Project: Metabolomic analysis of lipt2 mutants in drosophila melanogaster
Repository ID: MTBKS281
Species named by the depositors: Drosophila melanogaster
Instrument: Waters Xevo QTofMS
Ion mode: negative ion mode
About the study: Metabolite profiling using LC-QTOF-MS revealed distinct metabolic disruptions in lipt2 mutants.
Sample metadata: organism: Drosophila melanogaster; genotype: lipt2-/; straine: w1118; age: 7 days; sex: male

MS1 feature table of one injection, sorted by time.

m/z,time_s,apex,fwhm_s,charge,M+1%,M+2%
117.020,803,5.1e0,6,-,-,-
157.210,803,2.0e0,8,-,-,-
269.088,803,2.0e0,8,-,-,-
119.087,804,1.2e1,4,-,-,-
129.974,804,5.1e0,3,-,-,-
131.942,804,4.1e0,6,-,-,-
186.117,804,4.1e0,9,-,-,-
110.901,804,1.8e1,14,-,-,-
144.974,804,1.7e1,12,-,-,-
224.121,804,1.0e1,8,-,-,-
119.035,805,2.9e1,29,-,-,-
134.948,805,1.2e1,6,-,-,-
322.140,805,1.0e1,10,-,-,-
137.028,805,2.0e0,6,-,-,-
112.903,806,4.1e0,7,-,-,-
115.077,806,4.1e0,12,-,-,-
389.179,806,3.0e0,4,-,-,-
132.947,807,2.7e1,36,-,-,-
143.978,807,1.0e1,4,-,-,-
87.004,807,7.8e0,5,-,-,-
389.166,807,3.0e0,8,-,-,-
83.021,807,2.0e0,5,-,-,-
60.016,808,1.3e1,2,-,-,-
128.007,808,7.1e0,6,-,-,-
322.952,808,6.1e0,4,-,-,-
120.929,808,1.0e1,7,-,-,-
191.088,808,7.1e0,4,-,-,-
59.927,808,2.0e0,7,-,-,-
165.015,808,2.0e0,6,-,-,-
74.940,810,8.1e0,14,-,-,-
91.005,810,4.1e0,4,-,-,-
219.047,811,1.0e1,7,-,-,-
163.076,812,2.3e1,9,-,-,-
157.084,812,1.0e1,6,-,-,-
94.928,812,7.1e0,14,-,-,-
157.248,812,4.1e0,6,-,-,-
296.140,812,3.0e0,8,-,-,-
115.000,812,3.0e0,6,-,-,-
99.043,813,6.1e0,3,-,-,-
201.108,813,2.4e1,5,-,-,-
89.024,814,2.6e1,6,-,-,-
102.957,814,2.1e1,17,-,-,-
143.979,814,9.1e0,9,-,-,-
60.017,814,9.1e0,8,-,-,-
125.043,814,8.9e0,6,-,-,-
210.073,814,4.1e0,4,-,-,-
103.036,814,4.1e0,8,-,-,-
114.058,814,3.0e0,6,-,-,-
92.931,815,1.4e1,7,-,-,-
182.987,815,1.0e1,11,-,-,-
135.044,815,6.7e0,8,-,-,-
199.147,815,2.0e0,6,-,-,-
110.897,816,1.6e1,6,-,-,-
165.055,816,7.1e0,6,-,-,-
227.083,816,5.1e0,6,-,-,-
161.082,816,4.1e0,6,-,-,-
111.084,817,6.5e0,4,-,-,-
156.068,817,4.1e0,8,-,-,-
159.604,817,4.1e0,8,-,-,-
267.136,817,2.0e0,6,-,-,-
121.030,818,6.1e0,8,-,-,-
130.946,818,2.5e1,6,-,-,-
169.088,818,2.1e1,6,-,-,-
155.071,818,1.5e1,17,-,-,-
90.026,818,2.0e0,6,-,-,-
144.974,819,1.5e1,11,-,-,-
120.925,819,8.3e0,10,-,-,-
182.121,819,3.0e0,8,-,-,-
112.897,820,6.1e0,6,-,-,-
135.041,820,4.1e0,5,-,-,-
169.081,820,1.7e1,7,-,-,-
94.927,820,7.1e0,6,-,-,-
96.959,820,6.1e0,8,-,-,-
108.903,821,2.4e1,32,-,-,-
168.992,821,1.2e1,8,-,-,-
73.031,821,3.0e0,6,-,-,-
274.172,823,5.5e0,4,-,-,-
142.018,824,1.8e1,8,-,-,-
101.024,824,5.1e0,4,-,-,-
197.121,824,2.0e0,6,-,-,-
143.030,825,1.4e1,15,-,-,-
160.945,825,4.1e0,8,-,-,-
119.034,825,2.6e1,26,-,-,-
171.097,825,2.0e1,9,-,-,-
87.047,825,8.1e0,13,-,-,-
104.956,825,6.7e0,8,-,-,-
91.004,825,5.1e0,6,-,-,-
74.943,826,9.1e0,9,-,-,-
118.930,827,2.0e1,6,-,-,-
60.017,827,1.1e1,5,-,-,-
158.119,827,9.1e0,4,-,-,-
280.129,827,8.1e0,10,-,-,-
73.032,827,3.0e0,6,-,-,-
116.974,829,2.0e1,30,-,-,-
163.077,829,9.9e0,5,-,-,-
143.980,829,1.1e1,8,-,-,-
87.044,829,9.1e0,4,-,-,-
99.042,830,3.0e0,7,-,-,-
172.993,830,2.0e0,5,-,-,-
142.021,831,2.5e1,27,-,-,-
